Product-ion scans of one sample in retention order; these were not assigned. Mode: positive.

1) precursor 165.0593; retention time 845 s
# above 60% of base peak
84.9596
# 25-60%
104.9482 106.9637 120.0199
# 5-25%
70.9802 87.9935 88.9904 91.9395 102.0092 102.9702 104.9632 105.9651 116.9857 119.0188 120.9804 121.0163 122.9584 134.0356 134.9963 138.0305 138.9533 152.9691

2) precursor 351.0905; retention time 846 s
# above 60% of base peak
351.0908
# 5-25%
204.0859
# below 5%
84.9597 90.9769 155.0603 202.8767 218.8684 220.8832 276.8676 282.9005 319.0750 319.2193 322.9215

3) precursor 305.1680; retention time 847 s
# above 60% of base peak
305.1644
# 5-25%
164.0402 165.0480
# below 5%
81.0694 84.9598 85.1011 90.9760 95.0848 163.0318 165.0804 214.9019 217.8930 218.8695 232.9102 246.9036 258.8910 259.1775 263.9022 273.1365 277.1341 291.1500 291.9400

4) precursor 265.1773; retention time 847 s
# above 60% of base peak
84.9594 218.9447 220.9950
# 25-60%
60.0807 202.9847 232.9281 232.9956 236.9570 237.9096 251.0066
# 5-25%
105.0027 158.9296 188.9682 190.9852 204.9299 219.0255 222.9443 250.9398

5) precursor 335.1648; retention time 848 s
# above 60% of base peak
204.0871 261.1384 279.1492 289.1325
# 25-60%
84.9593 303.0864 303.1512 307.1420 321.0917
# 5-25%
90.9766 133.0118

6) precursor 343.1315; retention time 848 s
# above 60% of base peak
343.1283
# 25-60%
163.0754
# 5-25%
105.0334 240.2321 311.1540 315.8853
# below 5%
84.9594 163.1050 237.0785 242.9288 297.8736 329.1603 329.8945 331.0576

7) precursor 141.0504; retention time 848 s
# above 60% of base peak
113.0188 127.0343
# 5-25%
95.0086 96.9630
# below 5%
82.9468 97.0388 99.0032 123.0558 125.0383 127.0129 127.0668

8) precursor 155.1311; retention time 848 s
# above 60% of base peak
113.0188
# 25-60%
60.0810 106.9435 108.9589 141.0136
# 5-25%
95.0080 99.0032 122.9750 123.0032 127.0346
# below 5%
80.9926 90.9029 93.9356 108.9901 111.0234 118.9424 120.9590 124.9542 127.0007 136.9536 140.9411

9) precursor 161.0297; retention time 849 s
# above 60% of base peak
115.0144 129.0301
# 25-60%
127.0345
# 5-25%
96.9375 113.0188 114.9486 119.0173 132.9585 133.0251 133.0644 146.9737 147.0144 147.0403
# below 5%
97.0041 105.0031

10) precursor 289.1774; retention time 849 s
# above 60% of base peak
201.0883
# 25-60%
90.9765
# 5-25%
220.9346 242.9300 258.0972
# below 5%
84.9596 202.0920 247.1217 260.9391 261.1370 265.1344 279.1467

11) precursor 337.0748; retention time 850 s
# above 60% of base peak
337.0746
# below 5%
84.9596 90.9775 204.0891 218.8690 220.8830 234.9006 258.8658 308.8942 322.0483 322.9241

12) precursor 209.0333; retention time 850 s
# above 60% of base peak
84.9597
# 5-25%
100.9583 102.9702 144.9846 162.9950 177.0069
# below 5%
98.9867 116.9861 120.9806 134.9938 144.9488 149.0118 162.9594 181.0033

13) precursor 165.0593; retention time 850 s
# above 60% of base peak
84.9597
# 25-60%
104.9483 106.9637 120.0200
# 5-25%
70.9802 88.9904 91.9396 102.0094 102.9703 104.9635 105.9650 106.0040 116.9858 119.0187 120.9806 121.0164 122.9577 134.0358 134.9962 138.0305 138.9534 152.9693

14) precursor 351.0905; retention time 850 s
# above 60% of base peak
351.0899
# 5-25%
204.0877
# below 5%
84.9593 90.9763 103.0114 145.0665 155.0597 191.0172 206.9280 218.8681 220.8822 258.8638 263.0605 276.8698 281.0696 290.2178 319.2155 322.9209 336.0740

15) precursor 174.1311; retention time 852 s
# above 60% of base peak
174.1284
# 25-60%
98.9594 160.0140
# 5-25%
118.0668 132.0810 142.9494 160.9606 161.0099
# below 5%
84.9440 96.9638 100.9394 114.9640 116.9664 117.9661 130.9813 131.9822 132.9787 145.0882 145.9981 157.9980 159.0156 159.1040

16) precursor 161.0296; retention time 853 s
# above 60% of base peak
115.0145 129.0302
# 25-60%
127.0346
# 5-25%
96.9375 113.0190 114.9486 119.0172 132.9586 133.0247 146.9737 147.0149 147.0406
# below 5%
95.0084 97.0038 101.0080 133.0643

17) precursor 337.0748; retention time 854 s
# above 60% of base peak
337.0744
# below 5%
84.9594 125.0219 218.8689 219.8695 220.8823 234.9001 258.8650 276.8698 290.8881 308.8918 322.9211 323.1263

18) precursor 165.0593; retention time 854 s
# above 60% of base peak
84.9597
# 25-60%
104.9483 106.9637 120.0201
# 5-25%
70.9802 87.9937 91.9396 102.0093 102.9703 104.9634 105.9655 106.0042 116.9857 119.0189 120.9807 121.0164 122.9587 134.0358 134.9964 138.0305 152.9692
# below 5%
103.0055

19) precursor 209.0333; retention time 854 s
# above 60% of base peak
84.9597
# 5-25%
102.9702 144.9841 162.9951 177.0071
# below 5%
98.9868 100.9584 116.9860 120.9809 162.9594 181.0040

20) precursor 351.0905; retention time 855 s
# above 60% of base peak
351.0914
# below 5%
85.0264 90.9770 97.9070 103.0543 191.0160 204.0850 218.8673 220.8847 276.8681 319.2257 322.9226

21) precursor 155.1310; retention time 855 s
# above 60% of base peak
113.0188
# 25-60%
60.0809 106.9433 108.9589 141.0135
# 5-25%
95.0083 99.0033 122.9749 123.0033 127.0345
# below 5%
80.9923 90.9030 108.9898 111.0231 120.9589 124.9540 127.0005 136.9534 140.9399

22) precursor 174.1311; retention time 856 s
# above 60% of base peak
174.1282
# 25-60%
98.9594 160.0137
# 5-25%
118.0670 132.0809 142.9493 160.9605 161.0097
# below 5%
84.9438 88.0215 96.9634 114.9641 116.9670 117.9662 130.9825 131.9821 132.9785 145.0876 145.9976 157.9982 159.0153 159.1039

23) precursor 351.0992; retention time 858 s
# above 60% of base peak
90.9762 204.0876 218.8678 322.9211
# 25-60%
84.9596 191.0173 206.9299 219.1816 220.8833 276.8680 319.2205
# 5-25%
192.8434

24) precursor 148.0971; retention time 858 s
# above 60% of base peak
84.9597
# 5-25%
102.9702 121.0276
# below 5%
88.0757 116.9858 120.9811

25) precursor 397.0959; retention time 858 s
# above 60% of base peak
91.0542 297.0641
# 25-60%
253.0743 279.0536 397.0941
# 5-25%
131.0382 149.0481 197.0125 235.0639 271.0850 311.0803
# below 5%
56.9654 92.0576 165.0231 179.0027 261.0419 267.0912 293.0688 298.0663 313.0369

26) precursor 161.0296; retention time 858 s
# above 60% of base peak
115.0145 129.0301
# 25-60%
127.0344
# 5-25%
96.9375 113.0187 114.9486 132.9589 133.0249 146.9737 147.0146 147.0406
# below 5%
95.0084 97.0037 119.0170

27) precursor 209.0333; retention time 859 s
# above 60% of base peak
84.9597
# 5-25%
102.9702 144.9839 162.9949 177.0103
# below 5%
98.9866 100.9583 116.9863 120.9811 144.9489 149.0129 162.9595 181.0033

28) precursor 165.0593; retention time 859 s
# above 60% of base peak
84.9596
# 25-60%
104.9483 106.9637 120.0200
# 5-25%
70.9802 87.9936 88.9904 91.9396 102.0094 102.9703 104.9634 105.9652 106.0040 116.9856 119.0189 120.9807 121.0164 122.9586 134.0358 134.9961 138.0305 152.9693

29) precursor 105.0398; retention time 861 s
# above 60% of base peak
70.0653 88.0756
# 5-25%
60.0446 91.0559

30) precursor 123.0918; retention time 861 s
# above 60% of base peak
123.0944
# 25-60%
106.9435 108.9591
# 5-25%
59.9303 60.9384 93.9357 94.9434
# below 5%
67.0539 76.9328 77.9406 80.0489 81.0697 83.0608 90.9490 95.9509 99.0033 107.9451 109.9655 111.9462 112.9536 113.0186 120.9602

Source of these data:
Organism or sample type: Mus musculus
Mass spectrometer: Q Exactive HF
Material: pancreatic islets
Project: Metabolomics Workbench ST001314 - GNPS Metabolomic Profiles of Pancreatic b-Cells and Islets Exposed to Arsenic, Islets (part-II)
